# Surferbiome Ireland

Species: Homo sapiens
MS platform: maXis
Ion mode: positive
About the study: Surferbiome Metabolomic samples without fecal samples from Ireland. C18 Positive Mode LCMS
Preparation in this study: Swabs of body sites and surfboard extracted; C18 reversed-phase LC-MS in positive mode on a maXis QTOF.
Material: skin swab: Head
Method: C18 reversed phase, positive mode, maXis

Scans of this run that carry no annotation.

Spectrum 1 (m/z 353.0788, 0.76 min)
idx	peak_mz	intensity
1	99.1136	100
2	105.0376	115
3	275.0179	122
4	275.8196	124
5	343.2283	153
6	347.1939	102
7	351.1220	165
8	351.1779	122
9	351.2163	108
10	353.0789	1000

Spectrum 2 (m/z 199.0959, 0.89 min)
idx	peak_mz	intensity
1	93.0655	249
2	95.0845	294
3	97.9907	268
4	98.0236	260
5	139.0803	287
6	158.9583	238
7	165.1008	298
8	180.0606	351
9	188.0916	245
10	199.0926	1000

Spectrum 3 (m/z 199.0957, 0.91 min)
idx	peak_mz	intensity
1	95.0485	271
2	99.0448	397
3	100.0459	275
4	127.0438	283
5	153.0913	430
6	158.9776	336
7	180.0832	414
8	181.0905	299
9	183.0670	283
10	199.0935	1000

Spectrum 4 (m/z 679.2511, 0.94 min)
idx	peak_mz	intensity
1	105.0376	65
2	163.0775	55
3	236.1026	48
4	293.0492	53
5	337.1046	731
6	338.1066	134
7	365.1374	1000
8	366.1424	227
9	416.1663	50
10	537.1467	62

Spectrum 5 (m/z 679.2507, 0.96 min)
idx	peak_mz	intensity
1	99.0522	60
2	188.0726	76
3	331.1875	58
4	336.9911	60
5	337.1062	660
6	337.1412	80
7	338.1059	242
8	365.1372	1000
9	366.1382	270
10	367.1332	97

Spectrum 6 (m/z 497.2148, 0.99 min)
idx	peak_mz	intensity
1	185.0809	372
2	227.0894	106
3	282.1060	76
4	309.0964	76
5	311.1022	76
6	337.1041	1000
7	338.1058	254
8	339.1028	100
9	347.1316	120
10	365.1372	188

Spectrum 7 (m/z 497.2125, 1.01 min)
idx	peak_mz	intensity
1	185.0810	270
2	186.0830	80
3	194.0599	101
4	225.0707	68
5	227.0861	86
6	239.0930	79
7	271.1187	128
8	337.1042	1000
9	338.1072	191
10	365.1322	98

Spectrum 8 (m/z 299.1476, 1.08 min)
idx	peak_mz	intensity
1	79.0568	674
2	97.0661	978
3	114.0903	742
4	135.0473	629
5	147.0951	753
6	183.1012	764
7	253.0173	652
8	257.2465	719
9	280.1147	1000
10	281.1170	697

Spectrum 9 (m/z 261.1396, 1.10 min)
idx	peak_mz	intensity
1	86.0946	842
2	113.0931	658
3	130.0560	807
4	149.0969	623
5	179.0139	737
6	179.0883	684
7	204.0713	807
8	217.0703	1000
9	232.1213	675
10	261.1379	912

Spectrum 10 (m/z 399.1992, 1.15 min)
idx	peak_mz	intensity
1	165.0880	416
2	183.0988	447
3	213.1099	397
4	223.0923	615
5	225.0692	652
6	225.1109	603
7	239.0850	484
8	241.1043	1000
9	242.9908	385
10	397.1366	397

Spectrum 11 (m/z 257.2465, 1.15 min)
idx	peak_mz	intensity
1	97.1052	694
2	163.0753	1000
3	175.0466	648
4	193.1109	685
5	196.1253	639
6	206.0667	676
7	223.1542	621
8	239.0838	833
9	239.1480	870
10	241.1095	926

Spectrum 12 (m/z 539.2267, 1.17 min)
idx	peak_mz	intensity
1	180.1058	78
2	225.0712	176
3	225.1092	182
4	226.1107	71
5	245.1273	78
6	279.0839	80
7	334.1093	88
8	337.1026	1000
9	338.1073	228
10	365.1357	108

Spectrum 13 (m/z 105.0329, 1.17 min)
idx	peak_mz	intensity
1	99.5275	169
2	105.0333	1000

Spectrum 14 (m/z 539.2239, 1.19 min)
idx	peak_mz	intensity
1	156.1382	52
2	221.0392	57
3	223.0950	111
4	225.1091	333
5	323.1139	56
6	337.1052	1000
7	338.1129	161
8	339.1071	88
9	365.1393	140
10	378.3018	55

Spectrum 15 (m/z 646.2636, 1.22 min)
idx	peak_mz	intensity
1	104.1086	135
2	149.0603	1000
3	229.0967	113
4	307.1615	113
5	315.1266	393
6	331.1297	135
7	337.1040	772
8	373.1426	133
9	402.2019	117
10	415.1815	113

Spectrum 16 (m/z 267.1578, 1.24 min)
idx	peak_mz	intensity
1	131.0827	569
2	136.0725	578
3	167.0632	587
4	167.1053	596
5	201.0837	587
6	209.0828	633
7	217.9822	697
8	231.0898	605
9	249.1493	798
10	267.1579	1000

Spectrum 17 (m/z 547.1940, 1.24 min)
idx	peak_mz	intensity
1	209.9803	99
2	233.0783	293
3	337.1043	1000
4	338.1114	317
5	339.1153	143
6	348.1039	102
7	363.0894	122
8	365.1301	112
9	365.1605	160
10	371.1753	109

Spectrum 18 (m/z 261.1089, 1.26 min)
idx	peak_mz	intensity
1	119.0853	648
2	125.0943	1000
3	143.1081	778
4	165.0856	565
5	167.0683	621
6	169.0086	593
7	172.0900	630
8	180.0847	686
9	190.0652	704
10	224.1800	602

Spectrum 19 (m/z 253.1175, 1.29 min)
idx	peak_mz	intensity
1	158.0715	467
2	175.0887	442
3	191.1437	376
4	205.0351	388
5	213.1113	388
6	219.2076	388
7	235.1077	558
8	245.1149	388
9	250.9408	467
10	253.1178	1000

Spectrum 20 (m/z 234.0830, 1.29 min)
idx	peak_mz	intensity
1	109.1018	774
2	137.0202	774
3	137.0621	834
4	157.0460	738
5	160.0722	774
6	169.0551	738
7	179.1096	762
8	201.0413	1000
9	201.1203	762
10	211.0531	834

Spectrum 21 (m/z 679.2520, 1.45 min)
idx	peak_mz	intensity
1	265.1299	48
2	291.0824	53
3	337.1064	492
4	338.1108	65
5	365.1368	1000
6	366.1426	203
7	367.1407	53
8	395.0267	44
9	401.1105	44
10	424.1566	45

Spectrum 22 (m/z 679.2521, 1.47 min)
idx	peak_mz	intensity
1	167.9173	60
2	205.0580	57
3	243.0994	61
4	337.1057	732
5	338.1103	124
6	365.1366	1000
7	365.2251	61
8	366.1417	308
9	369.1026	61
10	453.9964	57

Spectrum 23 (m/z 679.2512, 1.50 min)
idx	peak_mz	intensity
1	149.0616	59
2	163.0740	59
3	167.0708	45
4	235.0866	48
5	297.1400	50
6	335.1204	44
7	337.1048	485
8	338.1046	63
9	365.1364	1000
10	366.1389	312

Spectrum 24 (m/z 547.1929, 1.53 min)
idx	peak_mz	intensity
1	188.0726	163
2	199.0985	116
3	229.0274	103
4	233.0814	150
5	235.1048	116
6	323.0587	105
7	337.1057	1000
8	338.1102	306
9	365.1371	144
10	459.2208	115

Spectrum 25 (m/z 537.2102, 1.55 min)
idx	peak_mz	intensity
1	208.7722	65
2	225.1122	180
3	239.0021	68
4	267.1111	80
5	321.0397	68
6	323.1445	67
7	336.0490	69
8	337.1051	1000
9	338.1105	189
10	365.1364	130

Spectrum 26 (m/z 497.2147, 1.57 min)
idx	peak_mz	intensity
1	154.0735	53
2	185.0824	253
3	225.1096	79
4	255.0862	64
5	281.1069	76
6	297.1271	110
7	324.1137	55
8	337.1060	1000
9	338.1054	297
10	339.1093	53

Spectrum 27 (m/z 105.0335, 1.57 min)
idx	peak_mz	intensity
1	105.0331	1000
2	105.0687	553

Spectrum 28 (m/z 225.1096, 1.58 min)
idx	peak_mz	intensity
1	100.0479	206
2	121.0631	183
3	125.0655	206
4	137.0226	192
5	140.0478	186
6	167.0683	183
7	180.1220	251
8	197.0786	200
9	208.1137	330
10	225.1129	1000

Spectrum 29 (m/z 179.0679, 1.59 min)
idx	peak_mz	intensity
1	97.0269	565
2	113.0572	703
3	121.0675	733
4	125.0848	624
5	143.1046	812
6	161.1152	575
7	163.0819	644
8	163.1273	693
9	171.0798	673
10	179.0670	1000

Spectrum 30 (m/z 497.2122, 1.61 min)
idx	peak_mz	intensity
1	153.0503	46
2	167.0675	50
3	185.0812	188
4	239.0993	49
5	267.0884	51
6	283.1572	94
7	295.1253	55
8	337.1047	1000
9	338.1078	207
10	339.1114	109

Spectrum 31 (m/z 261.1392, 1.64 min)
idx	peak_mz	intensity
1	95.0980	606
2	133.0999	596
3	146.0625	697
4	183.1034	798
5	207.1008	872
6	209.0909	606
7	225.1451	688
8	227.1283	1000
9	243.0939	762
10	245.9215	624

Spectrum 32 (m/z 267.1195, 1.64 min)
idx	peak_mz	intensity
1	137.0620	252
2	173.0953	248
3	185.0506	284
4	192.1122	248
5	204.0257	266
6	209.0737	252
7	213.1518	257
8	225.0795	284
9	251.1486	248
10	267.1208	1000

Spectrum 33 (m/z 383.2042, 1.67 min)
idx	peak_mz	intensity
1	165.0905	124
2	181.0826	275
3	183.0972	281
4	201.1005	154
5	211.0945	160
6	223.0946	1000
7	225.1097	714
8	278.1152	183
9	327.1431	132
10	348.1704	128

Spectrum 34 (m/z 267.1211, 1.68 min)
idx	peak_mz	intensity
1	97.0113	293
2	111.0456	258
3	168.9983	258
4	195.1023	271
5	203.1496	280
6	209.0799	271
7	249.1414	316
8	250.1449	276
9	256.0045	284
10	267.1184	1000

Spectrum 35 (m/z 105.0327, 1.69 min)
idx	peak_mz	intensity
1	77.0460	335
2	85.9361	31
3	90.9381	31
4	105.0337	1000

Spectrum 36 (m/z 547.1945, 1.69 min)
idx	peak_mz	intensity
1	212.9809	97
2	233.0785	108
3	266.3191	108
4	291.0823	93
5	325.1237	101
6	337.1047	1000
7	338.1067	177
8	338.1462	93
9	339.1123	111
10	384.0067	94

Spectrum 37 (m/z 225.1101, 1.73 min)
idx	peak_mz	intensity
1	118.0506	151
2	139.0778	135
3	159.9716	137
4	166.1266	187
5	167.0554	143
6	181.0462	129
7	181.0863	213
8	182.0693	139
9	213.0620	135
10	225.1114	1000

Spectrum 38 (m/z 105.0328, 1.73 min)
idx	peak_mz	intensity
1	75.0576	35
2	97.0288	457
3	105.0321	1000

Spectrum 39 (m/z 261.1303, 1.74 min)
idx	peak_mz	intensity
1	114.0888	198
2	135.0772	230
3	146.0986	195
4	149.0907	198
5	150.0607	210
6	159.0753	233
7	208.1125	213
8	222.0213	204
9	225.1462	233
10	261.1304	1000

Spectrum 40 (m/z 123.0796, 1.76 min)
idx	peak_mz	intensity
1	88.0182	243
2	91.0309	198
3	95.0869	153
4	96.0542	267
5	103.0525	184
6	105.0722	194
7	107.0827	191
8	123.0788	1000

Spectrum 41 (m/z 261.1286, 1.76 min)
idx	peak_mz	intensity
1	90.0549	293
2	143.1087	260
3	160.1099	228
4	197.0785	341
5	207.1476	238
6	225.1095	379
7	225.1422	212
8	227.1593	386
9	242.1761	219
10	261.1309	1000

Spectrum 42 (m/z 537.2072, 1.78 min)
idx	peak_mz	intensity
1	149.0592	70
2	185.0778	53
3	185.1048	51
4	195.0578	46
5	225.1113	209
6	283.1147	47
7	322.1090	48
8	337.1046	1000
9	338.1082	136
10	365.1359	125

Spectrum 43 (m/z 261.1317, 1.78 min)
idx	peak_mz	intensity
1	95.0453	222
2	99.0443	194
3	149.0976	160
4	207.1010	279
5	209.1199	242
6	209.1515	220
7	225.1156	212
8	227.1300	232
9	243.1149	196
10	261.1328	1000

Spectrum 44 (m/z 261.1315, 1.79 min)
idx	peak_mz	intensity
1	104.0640	400
2	165.0906	372
3	207.0987	300
4	207.1345	278
5	225.1504	278
6	227.0905	439
7	227.1259	344
8	242.1745	242
9	245.1360	233
10	261.1294	1000

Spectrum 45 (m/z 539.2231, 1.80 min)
idx	peak_mz	intensity
1	195.0717	73
2	223.0896	90
3	225.1136	87
4	241.1137	62
5	265.1030	73
6	337.1057	1000
7	338.1056	379
8	339.1122	69
9	365.1311	227
10	366.1367	87

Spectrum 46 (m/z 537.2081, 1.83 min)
idx	peak_mz	intensity
1	121.1112	65
2	167.1093	64
3	173.0771	63
4	225.1086	112
5	301.1142	70
6	337.1042	1000
7	338.1074	335
8	340.1206	77
9	365.1363	234
10	366.1421	130

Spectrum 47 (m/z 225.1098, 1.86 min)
idx	peak_mz	intensity
1	135.0726	74
2	149.0939	89
3	162.1234	65
4	196.1281	66
5	207.0970	104
6	207.1381	94
7	209.1170	159
8	215.0834	86
9	217.0821	71
10	225.1092	1000

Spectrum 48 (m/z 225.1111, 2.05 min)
idx	peak_mz	intensity
1	91.0537	145
2	137.0950	147
3	141.0931	139
4	167.1036	168
5	180.1566	173
6	207.1022	246
7	207.1368	213
8	208.1476	160
9	209.1525	192
10	225.1091	1000

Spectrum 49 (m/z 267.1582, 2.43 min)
idx	peak_mz	intensity
1	109.0653	312
2	123.0793	268
3	179.1062	218
4	191.1049	241
5	231.1399	362
6	233.1191	212
7	249.1089	291
8	249.1497	344
9	265.1400	237
10	267.1561	1000

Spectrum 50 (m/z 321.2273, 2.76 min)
idx	peak_mz	intensity
1	79.0532	378
2	97.0999	406
3	125.0941	1000
4	143.1068	958
5	161.1165	909
6	162.1207	451
7	167.1100	314
8	181.0866	567
9	267.1593	311
10	287.1940	393

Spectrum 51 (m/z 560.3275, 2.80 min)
idx	peak_mz	intensity
1	111.0435	245
2	133.0846	456
3	181.0484	970
4	182.0565	334
5	315.1397	258
6	343.1049	470
7	349.1543	243
8	543.3012	1000
9	544.2988	465
10	560.3300	682

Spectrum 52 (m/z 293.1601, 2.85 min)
idx	peak_mz	intensity
1	109.1009	849
2	125.0968	835
3	153.0916	550
4	155.1091	835
5	173.1192	684
6	229.1356	587
7	239.1657	986
8	257.1749	592
9	275.1488	1000
10	277.1711	564

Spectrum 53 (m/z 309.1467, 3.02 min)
idx	peak_mz	intensity
1	93.0697	120
2	109.0977	132
3	121.0993	125
4	131.0873	148
5	139.0503	140
6	183.0998	107
7	215.1306	109
8	293.1709	145
9	307.1505	232
10	309.1502	1000

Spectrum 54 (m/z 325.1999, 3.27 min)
idx	peak_mz	intensity
1	114.0909	148
2	118.0853	117
3	167.1072	162
4	189.1241	143
5	209.1498	125
6	230.0695	273
7	306.2071	147
8	307.2021	118
9	323.1830	177
10	325.1996	1000

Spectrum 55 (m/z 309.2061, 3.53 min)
idx	peak_mz	intensity
1	93.0683	763
2	99.0422	862
3	125.0961	612
4	135.1143	665
5	171.1146	714
6	177.0910	527
7	207.1419	625
8	251.1616	558
9	293.1742	1000
10	309.2014	625

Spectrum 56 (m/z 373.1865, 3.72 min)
idx	peak_mz	intensity
1	93.0718	776
2	99.0424	724
3	123.0791	724
4	125.0589	1000
5	125.0954	917
6	133.0681	765
7	139.0792	688
8	354.2058	929
9	355.2079	776
10	371.2338	729

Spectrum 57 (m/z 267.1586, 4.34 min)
idx	peak_mz	intensity
1	99.0485	104
2	135.1192	117
3	143.1092	240
4	151.0758	144
5	151.1100	105
6	153.0294	107
7	189.1678	121
8	249.1503	209
9	251.2029	120
10	267.1566	1000

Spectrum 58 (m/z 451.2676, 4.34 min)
idx	peak_mz	intensity
1	125.0964	171
2	171.1014	253
3	189.1116	137
4	227.1286	508
5	245.1394	1000
6	397.2238	251
7	415.2342	553
8	416.2357	134
9	449.2539	304
10	451.2671	388

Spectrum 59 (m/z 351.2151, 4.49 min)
idx	peak_mz	intensity
1	99.0800	102
2	107.0851	116
3	123.0787	111
4	151.0732	168
5	153.0932	132
6	332.1913	93
7	333.1608	106
8	333.1998	111
9	349.2031	381
10	351.2136	1000

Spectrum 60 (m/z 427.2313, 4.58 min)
idx	peak_mz	intensity
1	123.0818	721
2	149.0582	988
3	227.1270	918
4	241.1424	660
5	275.1272	750
6	393.2282	594
7	395.2784	971
8	411.2361	881
9	425.2148	635
10	427.2268	1000
